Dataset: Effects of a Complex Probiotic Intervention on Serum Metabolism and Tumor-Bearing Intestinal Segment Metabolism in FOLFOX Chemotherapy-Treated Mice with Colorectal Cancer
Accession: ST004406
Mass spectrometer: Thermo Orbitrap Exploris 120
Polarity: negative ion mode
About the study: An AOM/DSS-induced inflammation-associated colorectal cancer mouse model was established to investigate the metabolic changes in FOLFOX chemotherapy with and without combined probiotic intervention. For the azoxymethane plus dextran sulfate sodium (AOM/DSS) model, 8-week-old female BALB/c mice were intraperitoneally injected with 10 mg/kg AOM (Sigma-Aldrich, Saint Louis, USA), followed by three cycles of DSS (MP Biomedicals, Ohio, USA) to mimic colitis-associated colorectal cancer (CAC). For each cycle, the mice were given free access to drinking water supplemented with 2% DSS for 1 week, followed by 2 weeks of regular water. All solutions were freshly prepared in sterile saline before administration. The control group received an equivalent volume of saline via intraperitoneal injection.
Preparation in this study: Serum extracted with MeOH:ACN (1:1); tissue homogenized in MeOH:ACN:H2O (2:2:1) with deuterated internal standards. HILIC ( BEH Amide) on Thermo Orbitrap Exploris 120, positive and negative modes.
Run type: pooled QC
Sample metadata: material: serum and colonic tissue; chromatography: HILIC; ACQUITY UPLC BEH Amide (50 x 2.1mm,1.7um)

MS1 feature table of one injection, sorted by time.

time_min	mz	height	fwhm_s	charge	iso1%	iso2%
4.43	596.915	2.1e5	3	-	-	-
4.43	177.003	2.0e5	4	-	-	-
4.43	612.888	1.9e5	3	-	-	-
4.43	358.947	1.7e5	5	-	-	-
4.43	736.984	1.7e5	3	-	-	-
4.43	514.913	1.5e5	4	-	-	-
4.44	184.985	8.7e5	14	-	-	-
4.44	310.956	6.1e5	5	-	-	-
4.44	574.934	6.0e5	3	-	-	-
4.44	445.014	3.3e5	6	-	-	-
4.44	451.048	2.9e5	4	1	16	-
4.44	590.907	2.6e5	4	-	-	-
4.44	662.155	2.5e5	3	1	30	-
4.44	298.930	1.9e5	7	-	-	-
4.44	377.011	1.8e5	11	-	-	-
4.44	312.918	1.7e5	5	-	-	-
4.44	672.908	1.5e5	3	-	-	-
4.45	254.899	6.4e5	8	1	14	-
4.45	273.001	6.1e5	3	-	-	-
4.45	454.975	5.4e5	7	-	-	-
4.45	370.979	1.8e5	4	-	-	-
4.45	340.967	1.7e5	6	-	-	-
4.46	314.904	1.4e6	43	-	-	-
4.46	412.881	1.0e6	26	-	-	-
4.46	252.942	9.6e5	5	-	-	-
4.46	582.116	8.3e5	2	-	-	-
4.46	252.951	6.2e5	7	-	-	-
4.46	428.855	4.6e5	25	-	-	-
4.46	312.941	2.5e5	9	-	-	-
4.46	510.860	2.4e5	21	-	-	-
4.46	326.988	1.5e5	9	-	-	-
4.46	98.955	1.5e5	21	-	-	-
4.46	288.986	1.4e5	20	-	-	-
4.47	178.884	1.5e5	11	-	-	-
4.47	591.856	1.5e5	8	-	-	-
4.47	689.832	1.5e5	9	-	-	-
4.48	575.883	1.8e5	9	-	-	-
4.48	477.906	1.7e5	9	-	-	-
4.50	212.980	1.7e6	3	-	-	-
4.50	136.964	3.6e5	3	-	-	-
4.50	387.116	3.5e5	5	-	-	-
4.50	373.921	2.9e5	8	-	-	-
4.50	303.012	1.8e5	6	-	-	-
4.50	835.938	1.6e5	5	-	-	-
4.51	357.946	8.8e5	8	-	-	-
4.51	259.970	8.3e5	8	-	-	-
4.51	531.917	5.8e5	8	-	-	-
4.51	335.965	5.5e5	7	-	-	-
4.51	574.959	5.3e5	5	-	-	-
4.51	694.919	4.9e5	6	-	-	-
4.51	209.029	4.3e5	71	-	-	-
4.51	281.030	3.7e5	5	-	-	-
4.51	553.901	3.4e5	9	-	-	-
4.51	596.942	3.4e5	6	-	-	-
4.51	715.980	3.3e5	5	-	-	-
4.51	165.040	3.0e5	71	-	-	-
4.51	813.957	2.9e5	5	-	-	-
4.51	275.943	2.8e5	8	-	-	-
4.51	219.977	2.8e5	7	-	-	-
4.51	258.985	2.8e5	3	-	-	-
4.51	400.988	2.6e5	6	-	-	-
4.51	618.002	2.4e5	5	-	-	-
4.51	222.014	2.3e5	8	-	-	-
4.51	234.940	2.1e5	4	-	-	-
4.51	498.966	2.1e5	6	-	-	-
4.51	476.983	1.9e5	5	-	-	-
4.51	329.986	1.8e5	3	-	-	-
4.51	710.892	1.8e5	7	-	-	-
4.51	737.962	1.7e5	5	-	-	-
4.51	555.863	1.5e5	9	-	-	-
4.51	275.016	1.5e5	7	-	-	-
4.52	306.961	9.4e5	3	-	-	-
4.52	672.937	6.8e5	5	1	7	-
4.52	455.924	5.6e5	8	-	-	-
4.52	433.941	5.6e5	7	-	-	-
4.52	296.981	4.4e5	17	-	-	-
4.52	651.876	3.8e5	9	-	-	-
4.52	770.914	3.5e5	6	-	-	-
4.52	471.897	2.6e5	9	-	-	-
4.52	673.859	1.8e5	8	-	-	-
4.52	911.934	1.7e5	5	-	-	-
4.53	158.925	5.1e5	20	-	-	-
4.53	390.899	3.8e5	11	-	-	-
4.53	792.895	2.8e5	6	-	-	-
4.53	629.895	2.2e5	8	-	-	-
4.53	749.853	2.1e5	9	-	-	-
4.53	569.873	2.0e5	9	-	-	-
4.53	667.849	2.0e5	9	-	-	-
4.55	400.027	9.8e5	3	-	-	-
4.55	462.065	6.6e5	3	-	-	-
4.55	230.529	3.5e5	3	-	-	-
4.55	554.121	3.1e5	3	-	-	-
4.55	667.062	2.6e5	3	-	-	-
4.55	560.042	2.2e5	3	-	-	-
4.55	669.058	1.6e5	3	-	-	-
4.56	305.067	2.0e6	3	2	26	-
4.56	709.119	1.7e6	3	1	26	14
4.56	807.096	3.2e5	3	-	-	-
4.56	633.125	2.7e5	3	1	24	-
4.56	731.101	2.7e5	3	-	-	-
